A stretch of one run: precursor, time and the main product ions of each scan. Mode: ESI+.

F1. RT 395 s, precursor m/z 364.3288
• 124.0542 → 19
• 126.0695 → 84
• 127.0775 → 13
• 139.0761 → 117
• 140.0851 → 16
• 294.3212 → 39
• 295.3113 → 9
• 322.3099 → 13
• 336.3371 → 39
• 364.3308 → 999

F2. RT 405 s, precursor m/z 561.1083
• 104.1138 → 42
• 184.0773 → 59
• 232.8722 → 40
• 256.0904 → 47
• 328.1000 → 44
• 499.5436 → 40
• 561.1133 → 999

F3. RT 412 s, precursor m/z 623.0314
• 331.9510 → 156
• 393.9732 → 236
• 413.9766 → 196
• 415.9715 → 158
• 455.9832 → 189
• 475.9932 → 219
• 477.9893 → 372
• 540.0051 → 999
• 558.0148 → 385
• 623.0317 → 903

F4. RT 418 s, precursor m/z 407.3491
• 124.9986 → 52
• 184.0750 → 999
• 185.0779 → 76
• 264.2679 → 413
• 265.2760 → 109

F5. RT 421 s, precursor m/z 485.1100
• 167.0565 → 12
• 184.0699 → 27
• 226.0537 → 20
• 227.0363 → 31
• 283.0617 → 12
• 301.0635 → 25
• 302.0595 → 24
• 319.1100 → 20
• 375.1635 → 34
• 485.1091 → 999

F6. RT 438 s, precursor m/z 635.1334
• 184.0732 → 56
• 197.0508 → 44
• 216.9710 → 42
• 264.2605 → 64
• 299.0610 → 45
• 308.2062 → 34
• 355.0729 → 41
• 465.2175 → 34
• 633.1494 → 65
• 635.1328 → 999

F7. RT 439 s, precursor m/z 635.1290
• 167.0424 → 23
• 184.0736 → 46
• 197.0419 → 22
• 216.9874 → 29
• 225.0573 → 23
• 264.2491 → 45
• 282.2837 → 21
• 495.3860 → 23
• 633.1443 → 36
• 635.1302 → 999

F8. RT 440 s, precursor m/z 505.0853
• 149.0499 → 275
• 167.0569 → 635
• 400.9856 → 261
• 402.9624 → 169
• 403.9696 → 99
• 418.9956 → 999
• 419.9961 → 553
• 420.9703 → 200
• 420.9982 → 224
• 421.9800 → 101

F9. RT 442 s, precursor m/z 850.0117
• 126.0624 → 83
• 168.0677 → 268
• 184.0763 → 999
• 186.0742 → 97
• 204.0907 → 433
• 366.1360 → 128
• 666.6318 → 123
• 684.6716 → 173
• 685.6547 → 132
• 686.6578 → 75

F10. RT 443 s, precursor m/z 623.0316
• 331.9566 → 149
• 393.9708 → 211
• 413.9770 → 162
• 415.9742 → 141
• 455.9860 → 187
• 475.9926 → 224
• 477.9888 → 414
• 540.0074 → 999
• 558.0185 → 368
• 623.0334 → 774

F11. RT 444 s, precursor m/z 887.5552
• 140.0736 → 60
• 167.0397 → 59
• 184.0703 → 196
• 208.0045 → 65
• 239.0945 → 64
• 283.0196 → 999
• 284.0273 → 115
• 605.5500 → 174
• 606.5631 → 100
• 887.5662 → 96

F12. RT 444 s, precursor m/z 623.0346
• 351.9589 → 136
• 393.9742 → 249
• 413.9774 → 156
• 415.9673 → 146
• 455.9857 → 224
• 475.9837 → 224
• 477.9859 → 396
• 540.0065 → 999
• 558.0131 → 372
• 623.0294 → 935

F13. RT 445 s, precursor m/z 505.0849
• 149.0465 → 123
• 167.0570 → 610
• 299.0630 → 111
• 400.9754 → 195
• 400.9925 → 226
• 401.9708 → 103
• 402.9789 → 212
• 418.9939 → 999
• 419.9901 → 363
• 420.9796 → 210

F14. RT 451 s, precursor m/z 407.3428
• 184.0745 → 999
• 185.0786 → 52
• 264.2682 → 613
• 265.2737 → 138

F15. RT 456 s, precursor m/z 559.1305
• 223.0620 → 13
• 224.0647 → 10
• 225.0493 → 24
• 226.0415 → 17
• 227.0354 → 11
• 285.0155 → 12
• 299.0590 → 11
• 301.0571 → 20
• 357.0690 → 25
• 559.1291 → 999

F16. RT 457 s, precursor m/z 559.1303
• 223.0657 → 20
• 225.0486 → 31
• 226.0458 → 15
• 227.0360 → 14
• 287.0060 → 14
• 299.0634 → 18
• 300.0600 → 15
• 301.0573 → 22
• 357.0650 → 22
• 559.1295 → 999

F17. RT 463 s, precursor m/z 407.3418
• 184.0747 → 999
• 185.0793 → 58
• 264.2686 → 484
• 265.2738 → 104

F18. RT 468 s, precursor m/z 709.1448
• 105.1131 → 40
• 184.0757 → 305
• 223.0699 → 34
• 280.1065 → 38
• 300.0378 → 30
• 314.2813 → 31
• 355.0816 → 30
• 707.2141 → 79
• 709.1511 → 999

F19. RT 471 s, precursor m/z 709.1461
• 125.0025 → 43
• 184.0748 → 257
• 299.0623 → 34
• 300.0505 → 27
• 359.0875 → 29
• 707.1746 → 35
• 709.1473 → 999

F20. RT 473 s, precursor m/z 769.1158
• 146.9792 → 54
• 168.0727 → 49
• 184.0749 → 999
• 185.0797 → 86
• 195.0045 → 350
• 196.0060 → 52
• 203.1769 → 46
• 541.3690 → 55
• 627.5114 → 60
• 769.1187 → 272

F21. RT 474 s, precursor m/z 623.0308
• 393.9711 → 258
• 413.9758 → 124
• 415.9714 → 138
• 455.9832 → 209
• 475.9912 → 236
• 477.9901 → 329
• 540.0048 → 999
• 541.0040 → 122
• 558.0165 → 355
• 623.0284 → 793

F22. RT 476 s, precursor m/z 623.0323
• 393.9701 → 220
• 413.9709 → 178
• 415.9711 → 200
• 455.9867 → 132
• 475.9967 → 202
• 477.9895 → 351
• 540.0013 → 922
• 541.0064 → 112
• 558.0189 → 356
• 623.0318 → 999

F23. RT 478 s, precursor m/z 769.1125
• 120.9603 → 78
• 164.0105 → 73
• 184.0114 → 63
• 184.0750 → 999
• 185.0795 → 89
• 195.0027 → 401
• 329.2365 → 60
• 461.2662 → 80
• 709.4775 → 66
• 769.1147 → 721

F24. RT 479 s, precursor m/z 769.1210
• 146.9841 → 99
• 184.0732 → 999
• 186.0768 → 86
• 195.0023 → 344
• 310.2518 → 57
• 577.5300 → 53
• 627.5301 → 73
• 642.3700 → 59
• 709.4329 → 59
• 769.1171 → 625

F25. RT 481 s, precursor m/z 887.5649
• 131.0856 → 65
• 140.0752 → 95
• 184.0762 → 194
• 203.0475 → 87
• 268.0059 → 85
• 283.0215 → 999
• 284.0042 → 190
• 284.9866 → 102
• 605.5306 → 100
• 887.5591 → 73

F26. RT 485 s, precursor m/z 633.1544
• 223.0645 → 18
• 225.0491 → 17
• 287.0035 → 12
• 299.0606 → 15
• 301.0529 → 12
• 355.0700 → 19
• 356.0571 → 14
• 357.0643 → 29
• 373.0930 → 11
• 633.1494 → 999

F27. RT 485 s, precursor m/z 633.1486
• 223.0647 → 17
• 225.0482 → 22
• 287.0054 → 13
• 299.0629 → 16
• 300.0609 → 11
• 301.0590 → 18
• 355.0654 → 15
• 356.0688 → 12
• 357.0629 → 24
• 633.1484 → 999

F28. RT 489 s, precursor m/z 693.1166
• 154.0482 → 32
• 184.0326 → 42
• 184.0698 → 140
• 185.0789 → 42
• 420.9904 → 38
• 633.1586 → 66
• 634.1274 → 51
• 635.1328 → 35
• 635.1675 → 34
• 693.1137 → 999

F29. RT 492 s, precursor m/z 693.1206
• 167.0554 → 74
• 184.0795 → 119
• 185.0834 → 43
• 260.0652 → 41
• 269.2312 → 43
• 360.9948 → 45
• 570.3030 → 41
• 633.1403 → 62
• 634.1673 → 45
• 693.1237 → 999

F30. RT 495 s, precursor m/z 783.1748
• 184.0756 → 999
• 783.1673 → 285

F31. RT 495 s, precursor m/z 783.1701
• 184.0748 → 999
• 783.1670 → 351

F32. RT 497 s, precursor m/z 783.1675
• 184.0752 → 999
• 783.1672 → 214

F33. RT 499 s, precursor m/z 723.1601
• 104.1127 → 116
• 155.0002 → 50
• 184.0745 → 999
• 185.0795 → 132
• 201.1733 → 48
• 282.2844 → 67
• 551.4768 → 45
• 603.5372 → 74
• 605.5447 → 48
• 723.1648 → 531

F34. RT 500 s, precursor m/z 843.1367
• 184.0769 → 999
• 185.0780 → 132
• 661.4852 → 50
• 785.4671 → 42
• 843.1410 → 337

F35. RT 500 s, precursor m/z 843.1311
• 184.0742 → 999
• 185.0786 → 73
• 656.5808 → 57

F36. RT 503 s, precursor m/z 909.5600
• 102.0937 → 106
• 104.1080 → 95
• 184.0728 → 157
• 283.9920 → 105
• 286.9952 → 172
• 305.9793 → 999
• 306.9792 → 116
• 630.6180 → 58
• 837.6858 → 63
• 907.0540 → 107

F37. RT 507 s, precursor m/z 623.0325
• 331.9560 → 134
• 393.9653 → 153
• 413.9777 → 134
• 415.9681 → 140
• 455.9899 → 151
• 475.9954 → 225
• 477.9881 → 315
• 540.0074 → 999
• 558.0132 → 250
• 623.0320 → 932

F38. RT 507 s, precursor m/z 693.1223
• 184.0775 → 115
• 184.8902 → 15
• 221.0892 → 14
• 299.0619 → 23
• 360.0355 → 15
• 421.0056 → 17
• 421.9889 → 14
• 477.9897 → 21
• 663.9852 → 14
• 693.1169 → 999

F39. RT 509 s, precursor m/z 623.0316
• 331.9504 → 123
• 393.9704 → 242
• 413.9771 → 153
• 415.9653 → 157
• 455.9900 → 204
• 475.9951 → 299
• 477.9880 → 441
• 540.0054 → 999
• 558.0151 → 351
• 623.0336 → 814

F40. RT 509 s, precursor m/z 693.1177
• 126.0445 → 21
• 167.0607 → 56
• 184.0759 → 160
• 361.1949 → 21
• 433.2682 → 21
• 633.1110 → 33
• 633.1503 → 29
• 634.1747 → 22
• 693.1165 → 999

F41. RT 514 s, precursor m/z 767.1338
• 184.0757 → 494
• 185.0782 → 109
• 195.0052 → 236
• 201.1660 → 77
• 341.3064 → 77
• 707.1668 → 283
• 708.1353 → 81
• 708.1719 → 103
• 709.1531 → 99
• 767.1385 → 999

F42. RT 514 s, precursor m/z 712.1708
• 708.1528 → 92
• 709.0300 → 67
• 709.1647 → 999
• 710.0503 → 57
• 710.1707 → 692
• 712.1674 → 134

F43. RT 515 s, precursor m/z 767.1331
• 167.0564 → 45
• 184.0755 → 392
• 185.0737 → 65
• 195.0030 → 131
• 341.3048 → 83
• 707.1673 → 80
• 708.1856 → 55
• 709.1635 → 50
• 709.5170 → 56
• 767.1364 → 999

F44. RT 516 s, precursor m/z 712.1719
• 571.4678 → 87
• 708.1730 → 132
• 709.1680 → 999
• 710.0422 → 49
• 710.1685 → 702
• 712.1702 → 155

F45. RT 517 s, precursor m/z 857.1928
• 184.0759 → 116
• 223.0661 → 39
• 283.0259 → 38
• 305.9947 → 49
• 355.0648 → 47
• 357.0718 → 52
• 430.0935 → 41
• 464.2650 → 60
• 769.4774 → 45
• 857.1833 → 999

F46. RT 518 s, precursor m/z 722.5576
• 184.0748 → 999
• 282.2815 → 116
• 605.5049 → 42
• 605.5604 → 54
• 627.5396 → 47
• 722.5572 → 214

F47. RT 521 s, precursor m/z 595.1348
• 223.0683 → 286
• 225.0439 → 555
• 226.0531 → 114
• 281.0545 → 291
• 285.0114 → 229
• 299.0616 → 999
• 300.0599 → 327
• 301.0585 → 151
• 355.0702 → 366
• 356.0688 → 106

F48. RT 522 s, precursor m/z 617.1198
• 216.9003 → 13
• 225.0585 → 21
• 227.0400 → 15
• 264.2706 → 16
• 301.0619 → 39
• 302.0410 → 14
• 302.0660 → 19
• 475.9854 → 22
• 540.0073 → 36
• 617.1189 → 999

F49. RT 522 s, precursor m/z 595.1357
• 167.0570 → 133
• 225.0433 → 398
• 281.0473 → 152
• 285.0105 → 299
• 299.0615 → 999
• 300.0617 → 286
• 301.0630 → 198
• 355.0648 → 261
• 356.0716 → 129
• 419.0002 → 124

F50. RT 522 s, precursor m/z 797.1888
• 184.0755 → 999
• 185.0831 → 63
• 195.0041 → 124
• 441.2318 → 40
• 459.2406 → 85
• 797.1847 → 222

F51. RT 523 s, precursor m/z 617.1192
• 224.0710 → 60
• 225.0504 → 47
• 226.0508 → 36
• 227.0337 → 39
• 299.0664 → 81
• 300.0638 → 41
• 393.9700 → 32
• 478.0009 → 45
• 540.0003 → 49
• 617.1151 → 999

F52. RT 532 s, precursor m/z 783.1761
• 184.0336 → 45
• 184.0748 → 574
• 781.1855 → 999
• 783.1872 → 699

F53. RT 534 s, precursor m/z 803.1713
• 167.0565 → 165
• 184.0757 → 922
• 285.0359 → 206
• 359.0513 → 609
• 467.0997 → 810
• 468.1025 → 449
• 469.1016 → 196
• 541.1218 → 999
• 542.1249 → 555
• 543.1134 → 428

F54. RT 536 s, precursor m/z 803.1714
• 167.0612 → 160
• 184.0741 → 999
• 239.0975 → 156
• 285.0353 → 121
• 359.0547 → 235
• 467.1049 → 450
• 468.0963 → 202
• 541.1248 → 431
• 542.1180 → 315
• 543.1188 → 177

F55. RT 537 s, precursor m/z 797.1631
• 184.0749 → 999
• 185.0775 → 118
• 195.0022 → 196
• 198.9866 → 99
• 239.0909 → 82
• 339.2892 → 113
• 415.0396 → 63
• 459.2386 → 92
• 615.4963 → 81
• 797.1712 → 84

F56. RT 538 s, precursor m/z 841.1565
• 184.0349 → 58
• 184.0733 → 341
• 226.9504 → 72
• 654.6264 → 83
• 655.5997 → 53
• 779.5953 → 75
• 781.1865 → 115
• 782.1918 → 50
• 837.6642 → 65
• 841.1513 → 999

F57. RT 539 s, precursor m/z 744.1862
• 167.0577 → 718
• 184.0761 → 631
• 225.0443 → 355
• 239.0930 → 414
• 299.0596 → 999
• 300.0608 → 512
• 344.9771 → 286
• 355.0684 → 235
• 359.0264 → 530
• 360.0293 → 260

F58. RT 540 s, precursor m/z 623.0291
• 331.9540 → 204
• 393.9707 → 171
• 413.9746 → 122
• 415.9731 → 183
• 455.9909 → 236
• 475.9909 → 130
• 477.9868 → 408
• 540.0076 → 999
• 558.0201 → 295
• 623.0303 → 777

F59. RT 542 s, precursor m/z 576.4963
• 126.0943 → 50
• 134.9926 → 47
• 151.1549 → 49
• 157.9915 → 56
• 184.8927 → 72
• 216.9258 → 53
• 244.9877 → 47
• 359.0146 → 45
• 418.9801 → 50
• 576.4961 → 999

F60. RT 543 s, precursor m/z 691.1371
• 158.9675 → 36
• 184.8961 → 37
• 226.9588 → 54
• 285.0040 → 35
• 299.0680 → 77
• 300.0516 → 41
• 355.0740 → 53
• 357.0827 → 46
• 576.4871 → 34
• 691.1402 → 999

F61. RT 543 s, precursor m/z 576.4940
• 135.0089 → 75
• 167.0677 → 60
• 184.8874 → 106
• 226.9434 → 55
• 285.0167 → 59
• 314.9896 → 52
• 464.8819 → 54
• 576.4937 → 999

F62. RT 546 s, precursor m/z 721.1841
• 184.0531 → 55
• 184.0757 → 167
• 237.0767 → 105
• 282.2888 → 47
• 283.2716 → 52
• 300.0496 → 48
• 356.0717 → 54
• 357.0580 → 52
• 359.0399 → 47
• 721.1864 → 999

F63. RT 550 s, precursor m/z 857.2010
• 239.0871 → 53
• 576.4674 → 44
• 599.5043 → 41
• 853.2030 → 101
• 853.6425 → 71
• 853.7370 → 209
• 854.7167 → 203
• 855.1009 → 61
• 855.1913 → 514
• 857.1883 → 999

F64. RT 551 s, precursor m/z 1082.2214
• 184.0773 → 64
• 232.9187 → 45
• 270.8184 → 50
• 299.0825 → 42
• 355.0539 → 69
• 355.1004 → 42
• 356.0479 → 47
• 415.0221 → 52
• 476.9869 → 55
• 1082.2220 → 999

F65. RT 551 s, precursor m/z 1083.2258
• 181.0050 → 61
• 226.9547 → 74
• 239.0965 → 67
• 299.0500 → 89
• 313.1129 → 61
• 357.0597 → 74
• 419.0038 → 64
• 1080.9615 → 72
• 1081.2167 → 950
• 1083.2278 → 999

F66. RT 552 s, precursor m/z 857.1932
• 167.0568 → 100
• 216.9295 → 78
• 853.6868 → 111
• 853.7425 → 139
• 854.2064 → 86
• 854.7226 → 180
• 855.0580 → 79
• 855.1162 → 94
• 855.1926 → 388
• 857.1935 → 999

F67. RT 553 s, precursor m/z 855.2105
• 167.0567 → 38
• 223.0740 → 37
• 297.0840 → 37
• 299.0630 → 45
• 300.0789 → 46
• 356.0707 → 44
• 358.0744 → 46
• 577.5403 → 43
• 853.1854 → 49
• 855.2092 → 999

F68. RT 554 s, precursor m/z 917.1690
• 184.0812 → 37
• 742.9639 → 47
• 784.4934 → 57
• 856.2216 → 56
• 857.1823 → 52
• 858.1933 → 38
• 914.9395 → 54
• 915.0005 → 81
• 915.1782 → 520
• 917.1594 → 999

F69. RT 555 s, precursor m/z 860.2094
• 856.2098 → 475
• 857.2064 → 999
• 858.2063 → 792
• 860.2037 → 204

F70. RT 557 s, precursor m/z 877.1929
• 359.0498 → 368
• 360.0559 → 203
• 433.0715 → 314
• 467.0999 → 280
• 468.1062 → 201
• 469.0821 → 149
• 541.1166 → 999
• 542.0660 → 145
• 542.1232 → 564
• 543.1172 → 363

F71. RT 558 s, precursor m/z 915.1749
• 167.0601 → 61
• 216.9254 → 54
• 287.0024 → 32
• 299.0686 → 34
• 417.0320 → 36
• 855.1564 → 83
• 855.2144 → 94
• 856.2123 → 111
• 857.2159 → 91
• 915.1751 → 999

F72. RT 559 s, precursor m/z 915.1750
• 226.9459 → 99
• 300.0596 → 63
• 419.9809 → 53
• 855.0908 → 52
• 855.2013 → 212
• 856.1774 → 80
• 856.2329 → 67
• 857.1869 → 116
• 858.2060 → 61
• 915.1706 → 999

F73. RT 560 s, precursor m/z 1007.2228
• 226.9527 → 77
• 1004.9727 → 57
• 1005.0432 → 58
• 1005.2269 → 999
• 1007.2234 → 947

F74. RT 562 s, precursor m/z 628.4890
• 139.9253 → 63
• 158.9677 → 127
• 162.0567 → 56
• 226.9498 → 65
• 357.0657 → 58
• 560.3445 → 95
• 560.4302 → 195
• 560.4980 → 999
• 561.5043 → 410
• 562.5241 → 103

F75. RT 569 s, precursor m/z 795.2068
• 184.0794 → 64
• 216.9282 → 69
• 225.0475 → 68
• 238.0852 → 81
• 239.0852 → 57
• 355.0606 → 73
• 356.0634 → 59
• 357.0616 → 163
• 360.0262 → 58
• 795.2083 → 999

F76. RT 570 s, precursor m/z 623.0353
• 331.9494 → 273
• 393.9703 → 212
• 413.9722 → 203
• 415.9652 → 212
• 455.9922 → 274
• 475.9893 → 360
• 477.9830 → 312
• 540.0013 → 999
• 558.0255 → 244
• 623.0315 → 815

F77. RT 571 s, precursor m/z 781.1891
• 107.9715 → 65
• 146.9884 → 82
• 202.9915 → 71
• 226.9216 → 81
• 226.9535 → 75
• 359.0298 → 72
• 613.4916 → 117
• 779.5098 → 68
• 779.5892 → 69
• 781.1884 → 999

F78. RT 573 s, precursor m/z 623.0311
• 393.9704 → 293
• 415.9563 → 236
• 455.9873 → 291
• 457.9808 → 170
• 475.9931 → 314
• 477.9884 → 473
• 539.9520 → 204
• 540.0090 → 999
• 558.0163 → 268
• 623.0280 → 999

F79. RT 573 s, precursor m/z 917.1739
• 146.9834 → 80
• 169.0573 → 65
• 226.9494 → 60
• 310.9177 → 61
• 346.8465 → 59
• 488.8444 → 59
• 784.4476 → 61
• 915.0234 → 87
• 915.1686 → 999
• 917.1812 → 801

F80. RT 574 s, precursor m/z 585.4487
• 158.9697 → 194
• 172.9633 → 59
• 204.0616 → 61
• 216.9156 → 132
• 249.1885 → 59
• 252.2774 → 123
• 264.2743 → 69
• 529.2892 → 79
• 530.3939 → 54
• 585.4430 → 999

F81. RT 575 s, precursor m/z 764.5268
• 164.0090 → 141
• 239.2351 → 153
• 300.0649 → 147
• 313.2723 → 229
• 622.4909 → 162
• 623.4977 → 999
• 624.4379 → 152
• 624.5057 → 480
• 625.5064 → 201
• 639.4969 → 145

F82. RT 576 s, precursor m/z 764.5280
• 107.0897 → 122
• 109.1039 → 141
• 159.1187 → 116
• 164.0069 → 184
• 184.0648 → 139
• 226.9524 → 170
• 239.2346 → 184
• 621.4872 → 131
• 623.5049 → 999
• 624.5074 → 461

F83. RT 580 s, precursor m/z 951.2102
• 433.0724 → 440
• 467.0754 → 226
• 467.1023 → 310
• 507.0917 → 193
• 541.1208 → 999
• 542.1207 → 534
• 543.1199 → 323
• 544.1181 → 142
• 615.1465 → 181
• 616.1259 → 135

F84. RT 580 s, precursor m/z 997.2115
• 433.0709 → 584
• 434.0743 → 255
• 467.0936 → 473
• 541.1190 → 999
• 542.1161 → 380
• 543.1107 → 403
• 615.1322 → 473
• 929.2224 → 463
• 930.2076 → 430
• 931.2223 → 489

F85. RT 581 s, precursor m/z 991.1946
• 226.9416 → 94
• 854.7198 → 115
• 929.2211 → 113
• 930.2437 → 169
• 931.2152 → 133
• 932.1729 → 80
• 989.0306 → 92
• 989.1064 → 267
• 989.1953 → 965
• 991.1885 → 999

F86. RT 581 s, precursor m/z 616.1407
• 167.0571 → 157
• 239.0957 → 181
• 240.1008 → 169
• 241.0947 → 197
• 287.0072 → 110
• 301.0606 → 142
• 357.0696 → 225
• 358.0559 → 211
• 359.0653 → 103
• 616.1434 → 999

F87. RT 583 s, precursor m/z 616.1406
• 167.0604 → 247
• 240.0875 → 234
• 241.0937 → 272
• 287.0082 → 205
• 300.0565 → 142
• 301.0618 → 235
• 356.0652 → 176
• 357.0731 → 239
• 359.0568 → 153
• 616.1429 → 999

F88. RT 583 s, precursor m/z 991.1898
• 216.9227 → 79
• 226.9598 → 125
• 809.4886 → 93
• 929.2147 → 105
• 930.2448 → 82
• 931.1364 → 76
• 931.2172 → 100
• 932.2305 → 70
• 989.1768 → 698
• 991.1833 → 999

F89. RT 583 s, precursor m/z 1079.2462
• 158.9599 → 70
• 223.0587 → 136
• 226.9496 → 108
• 372.0873 → 82
• 418.9996 → 69
• 808.4235 → 122
• 808.4919 → 282
• 809.4902 → 111
• 1077.2638 → 75
• 1079.2382 → 999

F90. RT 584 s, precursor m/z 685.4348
• 237.0824 → 6
• 685.4354 → 999

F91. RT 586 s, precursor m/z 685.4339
• 685.4334 → 999

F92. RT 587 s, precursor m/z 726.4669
• 685.4339 → 999
• 686.4379 → 443
• 687.4430 → 108

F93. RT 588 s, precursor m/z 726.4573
• 685.4362 → 999
• 686.4382 → 524
• 687.4366 → 118

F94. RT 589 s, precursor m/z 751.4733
• 158.9674 → 164
• 162.0623 → 63
• 184.9854 → 56
• 216.9237 → 57
• 408.9634 → 55
• 615.4873 → 999
• 616.4961 → 489
• 617.5164 → 85
• 685.4380 → 206
• 686.4574 → 98

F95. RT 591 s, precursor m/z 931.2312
• 216.8780 → 45
• 226.9533 → 215
• 294.9418 → 56
• 325.2118 → 68
• 641.4655 → 48
• 742.9413 → 46
• 808.4915 → 80
• 929.0625 → 83
• 929.2198 → 999
• 931.2277 → 854

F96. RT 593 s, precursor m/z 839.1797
• 167.0584 → 109
• 184.0789 → 185
• 226.9523 → 269
• 264.0633 → 112
• 304.0247 → 98
• 355.0613 → 120
• 359.0347 → 107
• 652.5354 → 96
• 776.5931 → 96
• 839.1732 → 999

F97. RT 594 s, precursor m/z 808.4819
• 167.9799 → 271
• 185.9888 → 130
• 373.2128 → 145
• 415.2142 → 125
• 480.2442 → 100
• 487.1779 → 105
• 487.2250 → 145
• 552.2554 → 126
• 615.4891 → 102
• 808.4830 → 999

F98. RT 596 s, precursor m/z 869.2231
• 237.0799 → 136
• 238.0799 → 101
• 299.0606 → 83
• 355.0661 → 149
• 356.0589 → 144
• 357.0553 → 97
• 358.0679 → 112
• 373.0830 → 97
• 808.5071 → 204
• 869.2207 → 999

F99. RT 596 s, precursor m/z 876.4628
• 216.9187 → 151
• 373.2008 → 86
• 808.4816 → 999
• 809.3803 → 112
• 809.4662 → 307
• 810.5045 → 184
• 810.6099 → 97
• 872.2291 → 100
• 873.2081 → 147
• 874.2234 → 100

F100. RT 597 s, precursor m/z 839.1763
• 158.9612 → 62
• 226.9507 → 129
• 299.0449 → 70
• 299.0672 → 90
• 355.0580 → 61
• 355.0808 → 63
• 356.0401 → 61
• 357.0650 → 76
• 777.5776 → 56
• 839.1754 → 999

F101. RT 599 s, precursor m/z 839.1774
• 223.0664 → 96
• 226.9492 → 129
• 300.0637 → 71
• 355.0734 → 67
• 357.0626 → 165
• 359.0253 → 68
• 653.6103 → 78
• 654.6245 → 64
• 777.5880 → 63
• 839.1810 → 999

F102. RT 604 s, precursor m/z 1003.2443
• 299.0629 → 92
• 355.0688 → 168
• 356.0690 → 93
• 357.0669 → 92
• 359.0305 → 55
• 360.0230 → 53
• 371.1001 → 45
• 372.1020 → 54
• 429.0874 → 41
• 1003.2454 → 999

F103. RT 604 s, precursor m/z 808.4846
• 146.9812 → 154
• 167.9801 → 241
• 184.0755 → 91
• 185.9936 → 151
• 373.2027 → 129
• 480.2404 → 90
• 487.2187 → 93
• 552.2478 → 131
• 627.5300 → 105
• 808.4792 → 999

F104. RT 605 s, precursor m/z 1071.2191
• 467.0979 → 181
• 507.0935 → 362
• 541.1195 → 999
• 542.1178 → 525
• 543.1147 → 392
• 615.1320 → 322
• 1003.2469 → 432
• 1004.2311 → 321
• 1005.2460 → 370
• 1006.2582 → 201

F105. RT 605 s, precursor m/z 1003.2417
• 299.0611 → 62
• 355.0655 → 109
• 356.0708 → 79
• 357.0641 → 53
• 359.0244 → 57
• 360.0245 → 36
• 371.0964 → 40
• 372.0967 → 30
• 430.0818 → 31
• 1003.2428 → 999

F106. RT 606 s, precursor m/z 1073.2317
• 467.1004 → 269
• 507.0939 → 267
• 541.1169 → 999
• 542.1114 → 472
• 543.1086 → 330
• 615.1287 → 306
• 1003.2466 → 401
• 1004.2439 → 445
• 1005.2368 → 451
• 1006.2425 → 248

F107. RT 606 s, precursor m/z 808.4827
• 167.9812 → 176
• 184.0726 → 128
• 185.9912 → 116
• 301.1968 → 78
• 301.2198 → 68
• 373.2040 → 136
• 415.2174 → 121
• 487.2220 → 257
• 552.2332 → 103
• 808.4857 → 999

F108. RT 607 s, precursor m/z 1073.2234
• 467.0868 → 239
• 507.0970 → 320
• 509.0900 → 232
• 541.1217 → 999
• 542.1160 → 432
• 543.1054 → 269
• 1003.2534 → 323
• 1004.2430 → 484
• 1005.2526 → 441
• 1006.2491 → 298

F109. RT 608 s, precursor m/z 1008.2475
• 226.9524 → 71
• 808.4657 → 68
• 808.4958 → 73
• 1004.2411 → 601
• 1005.0357 → 51
• 1005.0778 → 57
• 1005.2428 → 999
• 1006.2456 → 696
• 1008.2368 → 173

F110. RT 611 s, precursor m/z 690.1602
• 225.0444 → 232
• 239.1008 → 186
• 287.0190 → 124
• 359.0326 → 157
• 360.0226 → 181
• 361.0244 → 220
• 362.0195 → 173
• 618.5197 → 236
• 686.4459 → 126
• 690.1622 → 999

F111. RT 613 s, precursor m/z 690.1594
• 239.0971 → 186
• 240.0947 → 191
• 241.0942 → 266
• 360.0296 → 448
• 361.0209 → 355
• 362.0177 → 230
• 432.0900 → 182
• 618.5074 → 382
• 687.4522 → 273
• 690.1597 → 999

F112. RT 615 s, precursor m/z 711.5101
• 162.0441 → 53
• 187.1468 → 51
• 245.0856 → 64
• 252.8783 → 50
• 327.2360 → 72
• 642.5273 → 56
• 643.3932 → 73
• 643.5217 → 999
• 644.5266 → 222
• 645.5261 → 152

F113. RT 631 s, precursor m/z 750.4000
• 226.9505 → 141
• 617.4921 → 87
• 679.5986 → 80
• 709.3901 → 999
• 710.2599 → 97
• 710.3790 → 451
• 711.2477 → 73
• 711.3871 → 554
• 712.4077 → 147
• 747.4611 → 114

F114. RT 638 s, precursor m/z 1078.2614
• 226.9526 → 93
• 355.0645 → 194
• 356.0703 → 94
• 357.0696 → 129
• 360.0165 → 67
• 371.1078 → 71
• 373.0977 → 103
• 429.0938 → 105
• 808.4810 → 149
• 1078.2683 → 999

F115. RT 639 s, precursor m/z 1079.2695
• 355.0430 → 54
• 355.0706 → 54
• 357.0721 → 60
• 359.0187 → 42
• 371.1012 → 42
• 808.4894 → 55
• 1077.2668 → 953
• 1079.2684 → 999

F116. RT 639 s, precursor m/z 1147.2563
• 467.0935 → 200
• 541.1188 → 999
• 542.1218 → 399
• 543.1237 → 406
• 581.1086 → 405
• 615.1437 → 416
• 1077.2626 → 369
• 1078.2694 → 324
• 1079.2716 → 458
• 1080.2811 → 310

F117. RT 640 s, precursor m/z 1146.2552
• 467.0997 → 353
• 541.1160 → 999
• 542.1210 → 612
• 543.1149 → 368
• 581.1201 → 323
• 615.1406 → 415
• 1077.2681 → 430
• 1078.2626 → 500
• 1079.2618 → 505
• 1080.2767 → 333

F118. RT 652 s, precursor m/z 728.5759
• 111.0863 → 50
• 184.0698 → 48
• 250.9794 → 48
• 448.9330 → 49
• 660.4242 → 62
• 660.4929 → 91
• 660.5887 → 999
• 661.5852 → 562
• 662.5684 → 134
• 686.4235 → 84

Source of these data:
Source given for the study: animalia
Acquired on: maXis
Preparation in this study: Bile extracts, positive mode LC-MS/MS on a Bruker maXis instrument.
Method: positive mode LC-MS/MS, maXis
Material: bile
Data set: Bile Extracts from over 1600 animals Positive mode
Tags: Bile Acids, Animals, Bile Salts
Accession: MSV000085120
